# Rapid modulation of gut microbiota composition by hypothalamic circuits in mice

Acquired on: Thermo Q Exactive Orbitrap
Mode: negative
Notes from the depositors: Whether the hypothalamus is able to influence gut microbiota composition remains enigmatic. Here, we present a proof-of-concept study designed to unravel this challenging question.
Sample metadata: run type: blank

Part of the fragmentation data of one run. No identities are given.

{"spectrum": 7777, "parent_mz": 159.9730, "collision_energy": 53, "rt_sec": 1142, "mzs": [60.078,61.988,91.989,91.994,131.880,141.870], "intensities": [4,100,8,6,5,12]}

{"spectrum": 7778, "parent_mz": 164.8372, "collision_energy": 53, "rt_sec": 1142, "mzs": [78.960,91.993,96.961,164.838], "intensities": [84,34,100,69]}

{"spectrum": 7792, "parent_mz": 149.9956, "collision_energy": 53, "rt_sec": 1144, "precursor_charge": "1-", "mzs": [51.305,77.588,89.136,90.764,94.954,95.744,97.597,149.996], "intensities": [67,79,71,72,100,82,89,96]}

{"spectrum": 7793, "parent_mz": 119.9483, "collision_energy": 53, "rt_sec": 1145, "mzs": [50.406,61.988,67.561,76.803,81.738,95.537], "intensities": [4,100,5,5,5,5]}

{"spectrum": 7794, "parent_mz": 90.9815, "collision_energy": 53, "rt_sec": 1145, "mzs": [50.572,63.299,63.925,75.621], "intensities": [86,100,95,93]}

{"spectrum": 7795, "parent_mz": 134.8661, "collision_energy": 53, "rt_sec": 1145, "mzs": [89.025,134.867], "intensities": [7,100]}

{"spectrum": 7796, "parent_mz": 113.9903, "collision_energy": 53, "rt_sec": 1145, "mzs": [54.986,59.977,61.965,68.996,69.999,91.990], "intensities": [31,27,29,100,98,53]}

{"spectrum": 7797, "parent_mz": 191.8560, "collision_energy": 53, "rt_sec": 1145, "mzs": [61.988,79.080,91.991,145.864,163.874], "intensities": [100,11,12,24,16]}

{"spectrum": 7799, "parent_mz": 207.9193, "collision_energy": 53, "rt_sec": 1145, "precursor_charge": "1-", "mzs": [56.952,61.988,65.024,91.991,149.816,158.976], "intensities": [13,100,11,26,14,14]}

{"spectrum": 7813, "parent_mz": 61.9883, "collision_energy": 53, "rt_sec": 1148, "mzs": [61.988], "intensities": [100]}

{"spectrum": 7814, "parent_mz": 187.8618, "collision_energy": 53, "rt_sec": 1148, "mzs": [61.988,141.869,159.880,187.862], "intensities": [100,51,33,5]}

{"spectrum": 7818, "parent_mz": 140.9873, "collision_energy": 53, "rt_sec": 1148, "mzs": [55.955,58.817,66.491,78.058,85.683,113.327,130.177,138.337], "intensities": [68,89,74,85,86,100,84,86]}
